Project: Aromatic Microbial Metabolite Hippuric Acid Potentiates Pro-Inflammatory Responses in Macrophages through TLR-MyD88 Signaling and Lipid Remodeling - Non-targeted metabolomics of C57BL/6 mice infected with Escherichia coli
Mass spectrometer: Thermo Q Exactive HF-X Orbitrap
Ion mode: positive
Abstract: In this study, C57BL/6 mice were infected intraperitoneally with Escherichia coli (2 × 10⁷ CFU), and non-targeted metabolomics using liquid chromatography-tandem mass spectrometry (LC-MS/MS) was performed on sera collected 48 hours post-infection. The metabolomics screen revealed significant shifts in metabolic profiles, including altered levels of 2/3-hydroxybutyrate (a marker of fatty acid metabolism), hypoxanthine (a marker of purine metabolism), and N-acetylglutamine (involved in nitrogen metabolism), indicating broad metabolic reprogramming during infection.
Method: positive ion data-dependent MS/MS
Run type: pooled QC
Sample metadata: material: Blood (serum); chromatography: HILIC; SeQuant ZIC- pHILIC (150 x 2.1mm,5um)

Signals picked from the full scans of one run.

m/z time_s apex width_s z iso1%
155.107 467 5.9e5 56 - -
276.196 467 5.8e5 47 - -
59.072 467 4.1e5 8 - -
183.102 467 3.9e5 8 - -
248.133 467 3.1e5 10 - -
162.118 468 3.3e6 7 - -
162.106 468 1.8e6 7 - -
247.058 468 8.3e5 10 - -
203.053 468 7.8e5 15 - -
219.134 468 7.5e5 9 - -
161.515 468 7.0e5 12 - -
225.132 468 6.1e5 63 - -
162.140 468 5.7e5 6 - -
157.123 468 4.0e5 17 - -
186.149 468 3.5e5 40 - -
160.130 469 1.2e6 7 - -
160.117 469 5.2e5 10 - -
157.134 469 3.5e5 11 - -
169.123 469 3.5e5 10 - -
171.139 469 3.1e5 34 - -
109.101 469 8.4e5 86 - -
111.117 469 6.3e5 99 - -
64.103 469 5.9e5 11 - -
87.044 469 5.2e5 21 - -
160.139 469 4.7e5 8 - -
339.346 469 4.0e5 7 - -
170.520 469 4.0e5 9 - -
238.093 469 3.3e5 14 - -
230.103 469 3.2e5 19 - -
228.196 469 3.1e5 8 - -
59.073 470 4.7e5 6 - -
174.085 471 2.4e6 3 - -
101.060 471 1.1e6 12 - -
120.053 471 4.5e5 13 - -
122.060 471 3.2e5 16 - -
142.117 471 3.1e5 9 - -
144.102 472 2.7e6 4 - -
191.105 472 1.5e6 11 - -
134.060 472 8.7e5 11 - -
373.183 472 3.9e5 8 - -
220.191 472 3.5e5 12 - -
285.145 472 3.4e5 7 - -
258.157 472 3.1e5 8 - -
88.076 473 5.7e6 30 - -
204.064 473 2.1e6 9 - -
194.118 473 1.6e6 69 - -
144.066 473 1.5e6 11 - -
363.155 473 1.1e6 8 - -
156.074 473 7.8e5 6 - -
222.113 473 4.8e5 81 - -
108.081 473 4.2e5 4 - -
383.218 473 3.1e5 13 - -
249.185 473 3.0e5 27 - -
98.078 473 3.0e5 10 - -
147.044 474 4.3e6 11 1 7
91.054 474 4.2e6 15 - -
276.145 474 2.4e6 7 - -
95.049 474 2.1e6 9 - -
124.097 474 1.9e6 191 - -
90.092 474 1.2e6 38 - -
212.090 474 9.5e5 33 - -
226.046 474 7.0e5 8 - -
183.079 474 6.4e5 10 - -
633.181 474 5.3e5 16 1 50
204.072 474 4.5e5 11 - -
393.170 474 4.4e5 9 - -
160.150 474 4.0e5 9 - -
445.121 474 3.7e5 35 - -
260.059 474 3.7e5 7 - -
119.049 474 5.7e6 8 - -
122.082 474 4.6e6 20 - -
145.100 474 3.7e6 9 - -
174.085 474 3.0e6 7 - -
194.045 474 2.7e6 11 1 10
148.097 474 1.6e6 15 - -
130.068 474 1.3e6 7 - -
121.065 474 1.0e6 11 - -
118.065 474 8.2e5 11 - -
127.076 474 6.0e5 10 - -
117.091 474 5.5e5 45 - -
137.060 474 5.3e5 11 - -
101.070 474 4.5e5 9 - -
154.162 474 4.0e5 10 - -
127.112 474 4.0e5 26 - -
125.108 474 3.3e5 43 - -
223.108 474 3.2e5 11 - -
220.082 475 5.0e5 11 - -
109.065 475 3.4e5 19 - -
144.102 476 4.7e6 8 1 7
215.095 476 4.5e5 28 - -
274.111 476 3.1e5 9 - -
153.159 477 6.2e6 11 - -
59.061 477 2.8e6 22 - -
124.040 477 1.3e6 11 - -
255.134 477 7.6e5 9 - -
107.049 477 4.5e5 17 - -
149.024 478 7.3e6 24 - -
88.076 478 5.7e6 7 - -
256.082 478 1.6e6 10 1 14
134.081 478 8.8e5 12 - -
260.074 478 4.6e5 13 - -
172.067 478 4.6e5 9 - -
123.044 478 7.0e6 7 - -
188.036 478 1.1e6 9 - -
339.078 478 4.7e5 10 - -
161.096 478 3.3e5 42 - -
181.034 479 5.6e6 10 1 4
86.060 479 1.8e6 36 - -
159.052 479 1.3e6 9 - -
149.027 479 8.1e5 9 - -
163.116 480 7.6e6 5 - -
122.082 480 7.4e6 6 - -
234.078 480 6.6e6 12 - -
262.129 480 5.2e6 10 1 12
105.074 480 1.9e6 13 - -
202.181 480 1.9e6 3 - -
133.061 480 1.1e6 7 - -
114.067 480 8.2e5 3 - -
86.097 480 4.1e5 5 - -
104.107 480 3.5e5 15 - -
129.066 481 2.5e6 5 - -
219.048 481 9.8e5 10 - -
276.120 481 4.0e5 8 - -
193.134 481 3.5e5 48 - -
228.145 481 3.3e5 8 - -
196.127 481 3.0e5 48 - -
59.061 482 2.9e6 5 - -
282.120 482 2.1e6 13 1 12
212.090 482 1.2e6 18 - -
162.110 482 1.1e6 3 - -
203.016 482 7.1e5 16 - -
199.170 482 5.6e5 151 - -
277.090 482 3.5e5 19 - -
192.109 483 7.3e6 5 - -
123.044 483 2.4e6 5 - -
127.051 483 1.5e6 9 - -
334.140 483 1.4e6 9 - -
146.981 483 1.4e6 56 - -
205.069 484 6.9e6 9 1 6
144.983 484 2.7e6 21 - -
190.119 484 6.1e5 9 - -
158.082 484 3.4e5 14 - -
81.045 484 3.1e5 9 - -
58.065 485 2.0e6 10 - -
183.087 485 6.7e5 6 - -
149.024 486 6.5e6 18 - -
418.158 486 2.9e6 11 - -
59.061 486 2.5e6 13 - -
197.090 486 1.7e6 9 1 9
202.069 486 1.0e6 20 - -
248.113 487 1.9e6 9 1 10
172.134 487 1.7e6 161 - -
212.120 487 3.6e5 31 - -
86.060 488 1.7e6 17 - -
88.076 489 4.8e6 6 - -
144.983 489 2.8e6 9 1 5
286.140 489 1.3e6 13 1 13
151.097 489 3.5e6 16 1 7
195.123 489 2.9e6 86 - -
204.123 489 2.1e6 3 - -
226.129 489 1.3e6 10 - -
365.175 489 6.5e5 9 - -
284.134 489 5.7e5 9 - -
118.123 489 5.4e5 12 - -
333.169 489 3.3e5 9 - -
332.096 490 7.7e5 10 - -
234.078 491 6.9e6 13 - -
88.076 491 4.3e6 8 - -
310.114 491 1.1e6 9 1 11
274.093 491 7.5e5 9 - -
112.076 491 7.3e5 16 - -
158.987 491 4.1e5 37 - -
292.103 491 4.1e5 10 - -
233.064 492 6.9e5 15 - -
163.060 492 6.0e5 13 - -
322.107 492 5.2e5 8 - -
176.129 493 1.2e6 11 - -
132.066 495 1.1e6 11 - -
208.064 495 3.4e5 9 - -
194.085 496 6.9e6 3 - -
414.141 499 4.2e5 15 - -
299.136 499 3.2e5 9 - -
151.097 500 3.1e6 181 - -
250.051 500 1.2e6 38 1 9
176.092 500 7.5e5 14 - -
230.122 500 5.0e5 35 - -
282.100 500 3.0e5 21 - -
90.055 501 4.3e6 9 1 4
306.155 501 3.1e6 9 1 15
385.004 501 7.6e5 8 - -
315.159 501 6.9e5 28 - -
261.121 501 4.2e5 16 - -
505.226 501 3.8e5 12 - -
380.049 501 3.6e5 8 - -
88.076 501 4.7e6 30 - -
59.061 501 2.3e6 7 - -
64.016 501 1.1e6 15 - -
385.129 501 5.4e5 9 - -
263.074 502 9.0e5 11 - -
312.117 502 4.0e5 8 - -
